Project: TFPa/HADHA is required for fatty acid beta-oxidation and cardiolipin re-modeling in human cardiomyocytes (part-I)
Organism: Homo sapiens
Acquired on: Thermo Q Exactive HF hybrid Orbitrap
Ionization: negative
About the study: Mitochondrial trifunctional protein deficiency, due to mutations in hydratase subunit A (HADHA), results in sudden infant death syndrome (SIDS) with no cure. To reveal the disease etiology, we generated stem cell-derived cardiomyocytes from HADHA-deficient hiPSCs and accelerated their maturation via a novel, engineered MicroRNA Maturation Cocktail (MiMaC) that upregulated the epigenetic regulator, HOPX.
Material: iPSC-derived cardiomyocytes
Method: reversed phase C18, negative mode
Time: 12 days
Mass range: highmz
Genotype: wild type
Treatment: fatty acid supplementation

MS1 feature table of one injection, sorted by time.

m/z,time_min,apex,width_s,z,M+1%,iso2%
1535.9812,0.62,6.6e4,2,1,99,83
1875.2564,0.62,3.9e4,2,1,128,76
1560.0250,0.62,3.1e4,2,1,92,45
1911.2326,0.62,2.5e4,2,1,137,-
1546.0099,0.62,2.2e4,2,1,95,64
1914.2378,0.62,1.8e4,2,1,51,-
1913.2359,0.63,2.7e4,2,-,-,-
1416.8341,1.20,2.9e4,2,1,81,39
1438.8161,1.20,3.9e4,2,1,71,36
1360.0168,3.11,1.0e5,2,1,78,40
1584.2669,3.11,5.9e4,1,1,94,59
1366.0361,3.11,5.8e4,2,1,83,39
1502.2642,3.11,4.3e4,1,1,101,54
1508.2806,3.11,4.3e4,1,1,91,49
1295.9862,3.11,4.3e4,2,1,90,78
1324.0246,3.11,4.1e4,2,1,80,40
1213.9838,3.11,3.7e4,1,1,78,62
1377.9884,3.11,3.3e4,2,1,85,97
1666.2747,3.11,3.1e4,2,1,82,49
1442.0261,3.11,3.0e4,2,1,83,31
1262.0431,3.11,2.8e4,2,1,96,52
1242.0199,3.11,2.6e4,2,1,88,39
1690.2331,3.11,2.1e4,2,1,110,64
1271.9978,3.11,2.0e4,2,1,84,41
1354.0035,3.11,1.7e4,2,-,-,-
1293.9893,3.11,1.7e4,2,1,79,-
1696.2476,3.11,1.6e4,2,1,93,65
1590.2840,3.11,4.1e4,1,1,110,51
1318.0064,3.11,2.7e4,2,1,74,41
1383.9768,3.11,2.7e4,2,1,78,44
1389.9953,3.11,2.2e4,2,1,87,49
1602.2388,3.11,2.0e4,2,1,123,88
1684.2356,3.11,1.8e4,2,1,80,84
1375.9860,3.11,1.8e4,2,1,73,-
1307.9898,3.11,1.6e4,2,1,83,44
1465.9842,3.12,2.4e4,2,1,90,-
1217.7700,3.12,1.8e4,2,-,-,-
1241.7316,3.12,1.7e4,3,1,81,-
1215.6299,3.32,5.5e4,1,1,84,43
1517.5004,3.32,2.3e4,1,1,84,44
1219.6555,3.33,2.4e4,2,1,78,41
1871.7612,3.34,5.9e4,2,1,122,74
1785.7239,3.34,2.6e4,3,1,121,63
1247.3232,3.35,2.7e4,1,1,74,30
1517.4999,3.35,2.2e4,1,1,99,39
1209.5458,3.35,2.8e4,3,1,86,-
1657.9972,3.54,4.1e4,2,1,96,-
1583.9775,3.56,2.5e4,3,1,89,-
1617.9361,3.58,1.8e4,2,1,102,-
1559.9820,3.58,1.3e5,2,1,90,-
1638.0264,3.58,6.0e4,2,1,100,50
1660.0139,3.58,4.1e4,1,1,93,53
1729.9389,3.58,2.3e4,2,1,89,65
1641.9848,3.58,2.2e4,2,1,100,66
1727.9166,3.58,2.0e4,2,-,-,-
1692.0028,3.59,1.0e5,2,1,97,60
1667.9535,3.59,9.3e4,2,1,98,79
1631.9755,3.59,7.5e4,2,1,102,-
1694.9766,3.59,7.2e4,2,1,82,45
1713.9817,3.59,3.7e4,2,1,98,83
1685.9875,3.59,3.2e4,2,1,103,53
1774.0071,3.59,3.1e4,2,1,97,61
1749.9520,3.59,2.6e4,2,1,87,82
1559.0005,3.59,2.0e4,2,-,-,-
1767.9934,3.59,1.8e4,2,1,106,-
1406.9066,3.59,1.7e4,2,1,116,59
1653.9597,3.59,1.6e4,2,1,95,90
1476.9927,3.59,9.1e4,2,1,96,46
1707.9673,3.59,3.0e4,2,1,90,62
1625.9645,3.59,2.2e4,2,1,102,79
1689.9395,3.59,2.0e4,2,1,92,-
1636.0070,3.60,5.2e4,3,1,102,-
1251.7224,3.60,1.9e4,2,1,64,29
1671.9704,3.61,3.4e4,4,-,-,-
1452.9914,3.61,1.9e4,2,1,102,40
1535.9815,3.62,2.3e4,3,1,88,-
1695.0163,3.62,2.2e4,1,-,-,-
1607.9709,3.62,3.9e4,3,1,87,-
1408.9299,3.62,3.3e4,2,1,88,45
1430.9139,3.62,2.7e4,1,1,93,61
1706.9434,3.62,2.5e4,3,-,-,-
1728.9784,3.62,2.5e4,2,-,-,-
1689.9783,3.62,2.1e4,3,1,85,-
1606.9567,3.62,1.8e4,3,-,-,-
1583.9739,3.63,1.3e5,2,1,95,-
1646.9740,3.63,1.2e5,3,1,87,52
1513.9987,3.63,8.8e4,2,1,85,46
1637.9861,3.63,8.4e4,2,1,101,47
1382.9039,3.63,7.4e4,2,1,92,60
1726.0073,3.63,6.6e4,2,1,94,46
1665.9794,3.63,6.4e4,2,1,87,-
1659.9663,3.63,5.6e4,2,1,88,81
1577.9632,3.63,5.5e4,2,1,91,59
1540.2482,3.63,5.4e4,1,1,87,48
1629.9755,3.63,4.3e4,2,1,86,-
1719.9914,3.63,3.7e4,2,1,114,62
1701.9470,3.63,3.5e4,3,1,108,80
1681.9408,3.63,3.4e4,3,1,82,83
1340.8596,3.63,3.1e4,2,1,104,60
1711.9874,3.63,3.0e4,2,1,85,-
1293.8448,3.63,2.7e4,1,1,83,43
1268.8184,3.63,2.6e4,2,1,95,46
1672.9799,3.63,2.1e4,4,1,89,46
1677.9107,3.63,2.1e4,3,1,105,95
1487.9830,3.63,2.0e4,1,1,88,49
1542.2068,3.63,2.0e4,1,-,-,-
1747.9855,3.63,1.9e4,3,1,85,96
1741.9810,3.63,1.9e4,2,1,92,-
1640.9471,3.63,1.9e4,1,1,155,-
1416.0422,3.63,1.7e4,2,1,115,82
1599.9400,3.63,1.7e4,2,1,71,98
1626.0129,3.64,4.7e4,2,1,113,59
1642.9366,3.64,2.4e4,2,-,-,-
1729.9764,3.64,2.2e4,2,-,-,-
1605.9533,3.64,2.3e4,3,-,-,-
1251.7144,3.67,4.6e4,2,-,-,-
1960.1928,3.67,3.0e4,2,1,99,68
1252.6792,3.67,2.5e4,2,-,-,-
1938.2113,3.67,1.8e4,2,1,102,-
1235.6914,3.67,3.3e4,3,1,71,25
1272.6922,3.67,2.6e4,2,1,48,-
1225.6634,3.68,6.7e4,2,1,66,53
1271.6890,3.68,4.1e4,2,-,-,-
1211.6656,3.68,2.1e4,2,1,65,33
1331.7124,3.68,3.5e4,2,1,71,-
1253.6823,3.68,1.8e4,2,-,-,-
1307.6684,3.68,1.7e4,3,-,-,-
1614.0258,3.68,3.4e4,2,-,-,-
1636.0139,3.68,1.9e4,2,1,92,-
1674.0041,3.71,1.8e4,3,1,98,55
1588.0107,3.72,2.2e4,2,1,98,-
1703.0492,3.72,1.6e4,2,-,-,-
1702.0405,3.73,2.4e4,2,-,-,-
1566.0304,3.73,2.3e4,2,1,87,-
1678.0471,3.73,2.2e4,3,1,105,-
1592.0454,3.74,8.8e4,2,1,94,48
1638.0264,3.74,7.2e4,2,1,94,68
1354.7875,3.74,2.8e4,2,1,76,-
1213.7460,3.74,2.3e4,2,-,-,-
1662.0267,3.74,2.2e4,2,1,107,76
1671.9855,3.74,1.9e4,2,1,93,-
1696.0031,3.74,1.8e4,2,1,95,88
1614.0276,3.74,8.9e4,2,1,85,-
1696.8618,3.74,3.9e4,2,-,-,-
1835.6474,3.74,2.2e4,1,1,114,98
1695.8591,3.75,3.6e4,2,-,-,-
1697.8644,3.75,2.3e4,2,1,50,-
1472.3474,3.75,1.7e4,2,2,182,-
1302.7037,3.76,9.7e4,2,-,-,-
1970.2128,3.76,6.0e4,3,1,109,-
1313.6525,3.76,4.1e4,3,1,66,46
1217.6522,3.76,2.9e4,2,-,-,-
1216.6842,3.76,2.4e4,2,-,-,-
1288.6891,3.76,2.1e4,2,-,-,-
1613.4417,3.76,1.9e4,2,1,97,-
1371.6224,3.76,1.9e4,3,1,68,-
1225.6406,3.76,1.8e4,3,-,-,-
1419.7027,3.76,1.7e4,3,-,-,-
1621.4291,3.76,1.7e4,2,1,109,-
1258.6761,3.76,2.9e4,2,1,62,-
1268.6261,3.76,2.8e4,3,1,115,85
1233.1706,3.76,2.2e4,2,-,-,-
1620.9267,3.76,2.1e4,2,1,107,79
1309.6988,3.76,2.0e4,2,1,68,-
1589.9279,3.76,1.9e4,2,2,170,-
1642.9244,3.76,1.7e4,2,2,117,-
1249.6809,3.77,1.0e5,3,1,73,24
1948.2312,3.77,4.7e4,2,1,109,75
1994.2123,3.77,4.6e4,2,1,112,62
1210.1691,3.77,3.7e4,2,1,108,76
1215.1948,3.77,3.6e4,2,2,105,-
1768.0338,3.77,3.4e4,2,2,153,-
1560.9608,3.77,2.8e4,2,2,183,-
1373.6790,3.77,2.7e4,2,1,70,74
1583.9502,3.77,2.4e4,1,1,104,-
1246.1925,3.77,2.2e4,2,2,92,-
1584.4541,3.77,2.2e4,2,2,114,-
1803.5308,3.77,2.0e4,1,2,131,-
1226.1801,3.77,2.0e4,2,1,109,-
1821.0153,3.77,1.9e4,2,1,137,-
1297.6555,3.77,1.8e4,2,1,80,96
1653.9181,3.77,1.8e4,1,1,86,-
1631.4240,3.77,1.7e4,2,2,125,-
1840.4973,3.77,1.7e4,1,1,69,70
1244.1660,3.77,1.6e4,2,2,115,-
1291.6745,3.77,1.0e5,3,1,74,69
1739.0564,3.77,8.4e4,2,2,195,-
1337.6985,3.77,6.9e4,3,1,79,30
1271.6634,3.77,6.5e4,3,1,70,37
1331.6853,3.77,6.3e4,2,1,61,-
1294.6515,3.77,6.1e4,3,1,56,-
1277.6742,3.77,6.0e4,3,1,72,43
1241.6762,3.77,5.5e4,2,1,60,36
1223.1783,3.77,5.1e4,2,2,92,-
1207.6255,3.77,4.8e4,2,1,80,-
1728.0657,3.77,4.5e4,1,2,155,-
1397.7214,3.77,4.2e4,2,1,60,25
1516.8411,3.77,4.1e4,3,1,89,-
1205.1915,3.77,4.1e4,2,2,78,-
1318.6875,3.77,4.1e4,3,1,68,28
1203.6919,3.77,3.6e4,1,2,122,-
1202.6694,3.77,3.5e4,2,2,104,-
1303.7099,3.77,3.4e4,3,1,33,-
1353.6704,3.77,3.4e4,2,1,58,36
1383.7061,3.77,3.2e4,2,1,72,-
1307.6411,3.77,3.1e4,2,1,63,-
1750.0479,3.77,2.8e4,2,2,262,-
1287.6846,3.77,2.6e4,2,-,-,-
1233.1787,3.77,2.5e4,1,1,120,87
1359.6778,3.77,2.1e4,3,1,78,-
1289.6152,3.77,2.0e4,3,1,95,-
1285.6585,3.77,2.0e4,2,1,77,-
1251.6305,3.77,1.9e4,2,-,-,-
1263.6866,3.77,1.9e4,3,1,108,85
1821.5162,3.77,1.9e4,2,2,140,-
1340.6732,3.77,1.9e4,3,1,70,-
1613.9285,3.77,1.8e4,2,2,102,-
1395.6564,3.77,1.8e4,3,1,77,-
1779.0239,3.77,1.8e4,2,2,150,-
1673.8973,3.77,1.8e4,2,2,115,-
1257.1848,3.77,1.7e4,2,1,83,-
1400.6955,3.77,1.7e4,2,-,-,-
1829.4984,3.77,1.7e4,1,1,83,-
1840.9988,3.77,1.6e4,2,1,83,84
1231.6512,3.77,9.1e4,2,1,71,-
1253.6362,3.77,3.8e4,2,1,63,-
1267.6233,3.77,3.4e4,3,-,-,-
1221.1579,3.77,2.9e4,2,1,86,-
1218.6530,3.77,2.3e4,3,-,-,-
1809.5106,3.77,1.7e4,1,2,110,-
1252.1525,3.77,1.7e4,2,2,227,-
1323.6818,3.78,3.0e4,3,1,84,-
1254.1521,3.78,1.7e4,2,2,144,-
1296.6423,3.78,2.4e4,2,-,-,-
1577.9323,3.78,2.1e4,2,1,72,-
1316.6391,3.78,1.8e4,3,-,-,-
1944.2006,3.78,3.1e4,2,1,126,73
1376.6606,3.78,1.8e4,3,-,-,-
1922.2176,3.78,2.9e4,2,1,86,52
1571.9515,3.83,1.9e4,2,1,95,74
1535.9748,3.83,1.8e4,2,1,72,99
1595.9869,3.83,1.6e4,1,1,123,-
1513.9943,3.84,1.3e5,2,1,91,56
1464.0678,3.84,2.2e4,2,1,93,34
1645.9956,3.84,4.7e4,2,1,120,-
1621.9670,3.85,4.3e4,2,1,95,-
1259.7262,3.85,2.8e4,2,1,78,30
1585.9896,3.85,3.4e4,2,1,103,-
1579.9761,3.85,2.0e4,3,1,72,49
1514.0849,3.85,1.9e4,2,1,88,48
1408.9223,3.85,2.3e4,2,1,91,62
1778.0323,3.85,2.1e4,3,1,88,-
1711.9938,3.85,2.0e4,4,1,86,76
1699.0067,3.86,6.9e4,2,1,87,52
1696.0325,3.86,6.2e4,2,1,111,92
1666.0632,3.86,5.3e4,2,1,87,73
1636.0073,3.86,4.1e4,2,1,100,67
1722.0452,3.86,3.9e4,2,1,100,73
1726.0270,3.86,3.1e4,6,1,56,81
1718.0161,3.86,2.8e4,2,1,83,65
1662.0201,3.86,2.5e4,3,1,118,-
1628.0288,3.86,2.2e4,2,1,92,73
1671.9861,3.86,5.5e4,2,1,115,91
1690.0204,3.86,2.4e4,1,1,95,-
1674.9964,3.88,5.6e4,3,1,79,-
1695.0127,3.88,1.7e4,2,-,-,-
1672.0266,3.89,6.6e4,2,1,89,-
1612.0040,3.89,3.2e4,2,1,89,-
1625.9831,3.89,1.1e5,3,-,-,-
1540.0098,3.89,9.5e4,2,1,95,-
1627.9855,3.89,4.7e4,3,-,-,-
1707.9747,3.89,2.6e4,1,-,-,-
1705.9715,3.89,2.6e4,1,-,-,-
1733.0146,3.89,2.1e4,3,-,-,-
1683.9433,3.89,1.7e4,2,1,80,-
1725.0196,3.90,4.1e4,3,-,-,-
1950.2392,3.90,2.1e4,3,1,105,36
1746.9963,3.90,1.7e4,2,1,110,-
1473.4590,3.90,2.0e4,2,-,-,-
1589.0083,3.90,1.2e5,3,-,-,-
1621.9837,3.90,2.5e4,2,-,-,-
1666.9723,3.90,2.5e4,1,1,60,-
1203.7368,3.90,1.9e4,2,1,83,-
1624.9848,3.91,1.3e5,4,-,-,-
1642.0151,3.91,1.1e5,3,1,115,50
1384.9188,3.91,9.5e4,3,1,83,55
1582.0143,3.91,8.7e4,1,1,85,44
1926.2429,3.91,6.6e4,2,1,118,59
1730.0330,3.91,6.2e4,3,1,94,-
1542.9175,3.91,6.1e4,1,-,-,-
1544.3466,3.91,6.1e4,1,2,193,-
1544.7441,3.91,5.8e4,1,2,133,-
1664.9982,3.91,5.8e4,3,-,-,-
1634.0064,3.91,5.3e4,3,1,116,-
1343.8772,3.91,4.4e4,2,1,43,29
1235.7251,3.91,4.2e4,3,1,72,-
1644.9769,3.91,3.3e4,3,1,112,-
1342.8728,3.91,3.2e4,3,-,-,-
1545.4153,3.91,3.2e4,2,-,-,-
1295.8629,3.91,3.1e4,3,1,84,57
1858.3008,3.91,2.8e4,1,1,145,83
1948.2239,3.91,2.5e4,3,1,101,-
1544.6125,3.91,2.5e4,1,-,-,-
1418.0544,3.91,2.4e4,3,1,114,70
1659.9809,3.91,2.1e4,2,1,86,-
1640.9519,3.91,1.7e4,2,-,-,-
1497.0250,3.91,1.6e4,1,-,-,-
1666.0078,3.91,3.7e4,3,-,-,-
1588.0056,3.92,1.4e5,3,-,-,-
1663.9930,3.92,5.2e4,3,-,-,-
1724.0161,3.92,4.6e4,3,-,-,-
1646.9761,3.92,2.5e4,3,-,-,-
1270.8346,3.92,2.2e4,2,1,94,58
1651.0088,3.93,1.1e5,4,-,-,-
1626.9802,3.93,7.6e4,3,-,-,-
1685.9737,3.93,3.0e4,4,1,85,-
1732.0369,3.93,2.6e4,3,-,-,-
1752.0109,3.93,2.1e4,2,1,71,-
1609.9882,3.93,2.0e4,2,1,113,-
1745.9980,3.93,1.9e4,2,-,-,-
1407.0074,3.93,1.1e5,2,1,89,41
1602.0082,3.93,6.3e4,2,1,92,-
1670.0099,3.93,4.5e4,4,1,105,-
1489.0109,3.93,2.9e4,1,1,70,43
1223.7273,3.93,2.7e4,2,1,71,29
1707.9701,3.93,2.6e4,2,1,99,-
1705.9604,3.93,2.5e4,2,-,-,-
1681.9560,3.93,1.9e4,1,1,101,-
1734.0281,3.94,9.2e4,2,1,96,51
1709.9792,3.94,6.2e4,2,1,108,87
1675.0084,3.94,5.5e4,2,1,101,79
1702.0386,3.94,3.6e4,5,1,99,-
1757.0063,3.94,2.8e4,3,1,60,58
1749.9923,3.94,2.6e4,2,1,86,-
1791.9706,3.94,1.9e4,2,1,92,-
1810.0246,3.94,1.9e4,1,-,-,-
1493.0067,3.95,5.2e4,2,1,95,39
1688.0079,3.96,7.0e4,3,1,85,98
1755.9978,3.96,3.9e4,3,-,-,-
1773.9705,3.96,2.1e4,4,-,-,-
1818.9911,3.96,2.0e4,4,-,-,-
1610.0357,3.96,1.6e4,1,-,-,-
1795.9843,3.96,8.7e4,4,1,84,83
1604.0244,3.96,8.7e4,3,1,84,-
1644.0729,3.96,8.5e4,2,1,104,75
1582.0398,3.96,8.3e4,2,1,61,26
1816.0234,3.96,5.5e4,3,1,55,-
1619.0625,3.96,5.0e4,2,-,-,-
1807.0102,3.96,4.9e4,3,-,-,-
1902.0327,3.96,4.0e4,3,1,102,-
1843.0081,3.96,3.9e4,4,1,65,-
1729.0341,3.96,3.4e4,3,-,-,-
1897.0113,3.96,3.3e4,3,-,-,-
1630.2473,3.96,2.9e4,1,1,116,-
1877.9785,3.96,2.4e4,4,1,89,-
1549.0609,3.96,2.2e4,2,-,-,-
1793.9546,3.96,2.1e4,2,1,91,-
1205.8203,3.96,2.1e4,1,1,42,-
1496.0206,3.96,2.0e4,2,-,-,-
1858.9767,3.96,1.8e4,3,-,-,-
1715.7628,3.96,4.4e4,1,1,99,-
1776.9901,3.96,2.0e4,4,-,-,-
1919.0024,3.96,1.6e4,2,1,89,-
1730.0780,3.97,9.4e4,2,1,98,-
1753.9933,3.97,5.0e4,3,1,99,-
1835.9897,3.97,4.2e4,3,1,98,95
1629.7880,3.97,2.5e4,2,2,143,-
1771.9662,3.97,2.3e4,4,1,103,-
1715.6930,3.97,1.9e4,2,-,-,-
1716.3194,3.97,4.9e4,2,1,106,-
1648.0843,3.97,2.9e4,2,-,-,-
1814.0158,3.97,8.3e4,3,1,95,-
1551.9931,3.97,6.4e4,2,1,89,53
1806.0136,3.97,5.3e4,3,-,-,-
1716.2588,3.97,4.8e4,2,1,113,59
1896.0160,3.97,3.6e4,3,-,-,-
1904.0304,3.97,2.9e4,4,-,-,-
1879.9812,3.97,2.5e4,2,-,-,-
1760.0079,3.98,8.5e4,3,1,107,63
1660.0720,3.98,5.7e4,5,-,-,-
1465.9921,3.98,3.5e4,2,1,85,-
1857.9694,3.98,2.2e4,3,-,-,-
1775.9812,3.98,2.1e4,3,-,-,-
1448.9438,3.98,3.8e4,2,1,87,41
1823.0202,3.99,7.5e4,4,1,75,44
1470.9255,3.99,5.4e4,2,1,81,29
1798.9927,3.99,5.2e4,4,1,57,-
1842.0087,3.99,3.4e4,4,-,-,-
1880.9648,3.99,2.5e4,1,-,-,-
1817.9874,3.99,2.1e4,2,-,-,-
1905.0134,3.99,2.0e4,4,1,84,57
1918.0028,3.99,1.8e4,4,-,-,-
1801.9986,3.99,1.7e4,2,1,77,-
1532.0095,3.99,1.6e4,1,-,-,-
1881.9924,3.99,1.6e4,4,1,85,89
1678.0408,3.99,1.2e5,4,1,91,-
1629.0331,3.99,2.7e4,4,-,-,-
1862.0082,3.99,2.3e4,2,1,92,82
1780.0053,3.99,1.8e4,2,1,103,-
1663.0027,3.99,1.7e4,1,1,131,-
